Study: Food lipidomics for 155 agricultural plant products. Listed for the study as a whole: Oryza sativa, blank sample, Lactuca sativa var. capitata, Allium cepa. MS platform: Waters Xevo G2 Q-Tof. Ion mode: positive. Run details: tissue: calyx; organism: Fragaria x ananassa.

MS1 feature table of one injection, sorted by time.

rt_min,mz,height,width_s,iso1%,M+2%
11.90,156.134,4.5e2,1,-,-
11.90,279.157,3.3e2,4,-,-
11.90,155.113,5.1e2,2,-,-
11.91,170.130,1.1e3,3,13,-
11.91,871.571,8.4e2,5,-,-
11.93,207.159,3.5e2,2,-,-
11.93,129.103,4.6e2,4,-,-
11.93,171.153,3.6e2,2,-,-
11.94,871.582,8.7e2,2,-,-
11.94,156.137,3.3e2,2,-,-
11.94,169.134,1.2e3,13,-,-
11.94,171.149,4.1e2,2,-,-
11.95,125.108,4.4e2,7,-,-
11.95,137.108,4.4e2,3,-,-
11.95,873.577,3.3e2,2,-,-
11.95,392.292,3.2e2,1,-,-
11.96,279.152,3.2e2,3,-,-
11.96,815.663,4.5e2,3,-,-
11.97,391.282,1.2e3,15,-,-
11.97,147.936,7.8e2,4,-,-
11.97,190.959,6.0e2,5,-,-
11.98,872.576,6.2e2,2,-,-
11.98,149.939,3.7e2,2,-,-
11.99,183.146,4.2e2,4,-,-
11.99,199.171,3.7e2,2,-,-
11.99,167.033,6.2e2,2,-,-
12.00,428.379,4.0e2,1,-,-
12.01,815.650,5.8e2,2,-,-
12.01,183.150,4.1e2,3,-,-
12.01,190.962,5.1e2,2,-,-
12.02,149.931,1.1e3,3,-,-
12.03,871.572,7.0e2,6,-,-
12.03,149.023,9.7e2,3,-,-
12.03,151.124,5.2e2,5,-,-
12.03,129.104,3.4e2,3,-,-
12.04,815.669,3.6e2,3,-,-
12.04,167.038,3.5e2,3,-,-
12.05,169.135,9.1e2,4,-,-
12.05,188.959,8.3e2,19,-,-
12.06,125.109,4.9e2,3,-,-
12.06,338.339,3.7e2,2,-,-
12.06,170.126,7.4e2,3,-,-
12.07,427.368,3.5e2,3,-,-
12.07,139.124,4.9e2,2,-,-
12.08,427.377,4.8e2,6,-,-
12.08,301.217,3.4e2,2,-,-
12.09,114.092,5.2e2,4,-,-
12.09,841.832,4.4e2,3,-,-
12.09,149.029,3.7e2,4,-,-
12.10,450.355,3.9e2,6,-,-
12.11,171.149,4.5e2,5,-,-
12.11,183.147,5.2e2,4,-,-
12.12,113.024,3.3e2,3,-,-
12.13,872.578,7.1e2,3,-,-
12.14,139.121,4.2e2,5,-,-
12.14,128.103,3.5e2,2,-,-
12.14,918.920,1.0e3,3,75,-
12.15,301.216,3.6e2,3,-,-
12.16,188.957,4.8e2,2,-,-
12.16,918.945,7.2e2,3,65,-
12.16,125.108,4.4e2,2,-,-
12.17,391.285,1.1e3,3,-,-
12.17,156.135,4.3e2,3,-,-
12.17,207.157,3.9e2,2,-,-
12.18,170.129,1.5e3,5,-,-
12.18,392.291,3.3e2,2,-,-
12.18,872.602,4.1e2,2,-,-
12.18,183.150,3.8e2,2,-,-
12.19,169.133,1.0e3,9,-,-
12.19,188.952,9.7e2,3,-,-
12.20,167.033,6.7e2,1,-,-
12.20,427.378,6.4e2,7,-,-
12.20,149.935,6.1e2,3,-,-
12.20,137.100,4.4e2,2,-,-
12.20,139.125,4.1e2,2,-,-
12.21,409.381,4.1e2,2,-,-
12.21,171.147,7.8e2,3,-,-
12.21,188.958,7.7e2,4,-,-
12.21,536.434,3.7e2,2,-,-
12.22,183.154,3.5e2,1,-,-
12.23,149.024,9.0e2,4,-,-
12.24,688.487,3.5e2,2,-,-
12.24,301.214,3.8e2,3,-,-
12.24,207.146,3.7e2,2,-,-
12.24,111.090,4.7e2,3,-,-
12.24,125.109,3.2e2,2,-,-
12.25,183.149,5.4e2,2,-,-
12.25,824.760,5.2e2,2,-,-
12.25,151.122,3.8e2,6,-,-
12.26,190.960,6.4e2,3,-,-
12.26,279.157,5.2e2,1,-,-
12.26,155.116,4.4e2,1,-,-
12.26,111.092,5.7e2,2,-,-
12.26,392.290,4.1e2,2,-,-
12.26,338.340,3.4e2,1,-,-
12.27,301.210,3.9e2,2,-,-
12.28,114.091,4.6e2,3,-,-
12.28,873.580,4.4e2,2,-,-
12.29,183.145,5.4e2,2,-,-
12.29,338.342,4.5e2,2,-,-
12.30,151.125,8.3e2,2,-,-
12.31,190.957,8.6e2,10,-,-
12.31,149.931,9.8e2,3,-,-
12.31,171.149,5.5e2,4,-,-
12.31,796.735,3.4e2,2,-,-
12.32,183.150,5.7e2,2,-,-
12.32,167.033,3.7e2,3,-,-
12.33,392.288,3.6e2,2,-,-
12.34,139.119,3.8e2,2,-,-
12.34,391.286,1.4e3,2,-,-
12.34,871.568,1.2e3,3,-,-
12.35,169.132,1.0e3,7,-,-
12.35,128.111,6.4e2,2,-,-
12.35,183.152,5.5e2,3,-,-
12.36,188.956,7.5e2,6,-,-
12.36,114.094,4.3e2,2,-,-
12.36,301.214,4.0e2,5,-,-
12.37,279.160,3.3e2,5,-,-
12.37,149.027,4.4e2,1,-,-
12.37,199.169,3.9e2,2,-,-
12.38,155.117,4.1e2,5,-,-
12.38,151.122,3.8e2,3,-,-
12.39,125.106,5.4e2,4,-,-
12.39,114.091,3.8e2,5,-,-
12.40,391.284,1.5e3,10,-,-
12.40,149.020,7.8e2,4,-,-
12.41,301.215,3.5e2,2,-,-
12.41,139.121,5.2e2,3,-,-
12.41,188.955,6.8e2,3,-,-
12.41,169.128,5.4e2,3,-,-
12.41,114.086,4.3e2,2,-,-
12.41,237.183,3.7e2,2,-,-
12.42,190.959,1.0e3,2,-,-
12.42,188.959,6.5e2,2,-,-
12.42,169.135,1.1e3,3,-,-
12.42,183.147,5.2e2,3,-,-
12.42,207.157,3.9e2,2,-,-
12.43,129.063,5.6e2,1,-,-
12.43,872.582,4.4e2,6,-,-
12.43,111.089,4.3e2,6,-,-
12.43,167.031,4.1e2,4,-,-
12.44,338.344,3.4e2,3,-,-
12.44,139.114,3.5e2,2,-,-
12.47,149.023,8.2e2,8,-,-
12.47,188.961,5.3e2,4,-,-
12.47,301.212,3.8e2,2,-,-
12.48,279.162,3.5e2,3,-,-
12.49,111.092,6.7e2,2,-,-
12.49,155.114,4.0e2,2,-,-
12.49,427.375,3.5e2,3,-,-
12.50,391.290,1.6e3,2,29,-
12.50,137.107,3.2e2,4,-,-
12.50,151.121,6.3e2,1,-,-
12.51,872.582,4.6e2,1,-,-
12.52,190.951,4.4e2,3,-,-
12.53,392.285,3.2e2,1,-,-
12.53,301.216,3.2e2,2,-,-
12.53,128.106,6.4e2,2,-,-
12.53,171.146,4.3e2,2,-,-
12.53,129.102,3.5e2,8,-,-
12.54,139.123,4.5e2,3,-,-
12.54,301.213,4.1e2,3,-,-
12.55,872.561,3.4e2,5,-,-
12.55,199.169,3.8e2,2,-,-
12.55,338.335,3.6e2,2,-,-
12.55,151.124,4.3e2,4,-,-
12.56,427.371,4.4e2,2,-,-
12.57,301.218,3.3e2,3,-,-
12.58,142.122,4.2e2,2,-,-
12.58,149.025,3.8e2,2,-,-
12.59,167.034,4.5e2,1,-,-
12.59,190.956,7.3e2,4,-,-
12.59,279.160,4.0e2,3,-,-
12.60,170.129,1.0e3,9,-,-
12.60,149.022,5.8e2,4,-,-
12.61,147.931,1.1e3,9,-,-
12.61,137.109,3.4e2,1,-,-
12.62,155.117,4.6e2,2,-,-
12.62,125.103,4.1e2,3,-,-
12.62,171.152,5.9e2,4,-,-
12.63,188.960,6.0e2,3,-,-
12.64,149.026,3.5e2,3,-,-
12.65,391.288,7.7e2,2,-,-
12.65,129.100,4.0e2,2,-,-
12.65,871.571,7.4e2,3,-,-
12.66,128.103,5.4e2,1,-,-
12.67,183.149,5.1e2,4,-,-
12.68,690.511,5.5e2,3,-,-
12.68,171.146,4.4e2,1,-,-
12.70,190.954,6.2e2,3,-,-
12.71,183.143,3.6e2,4,-,-
12.73,170.128,8.9e2,4,-,-
12.73,129.099,5.1e2,1,-,-
12.74,171.151,4.8e2,2,-,-
12.74,188.960,1.1e3,2,-,-
12.76,190.958,6.6e2,4,-,-
12.76,139.123,4.2e2,2,-,-
12.76,207.156,3.8e2,2,-,-
12.77,188.955,6.5e2,4,-,-
12.77,128.107,6.4e2,4,-,-
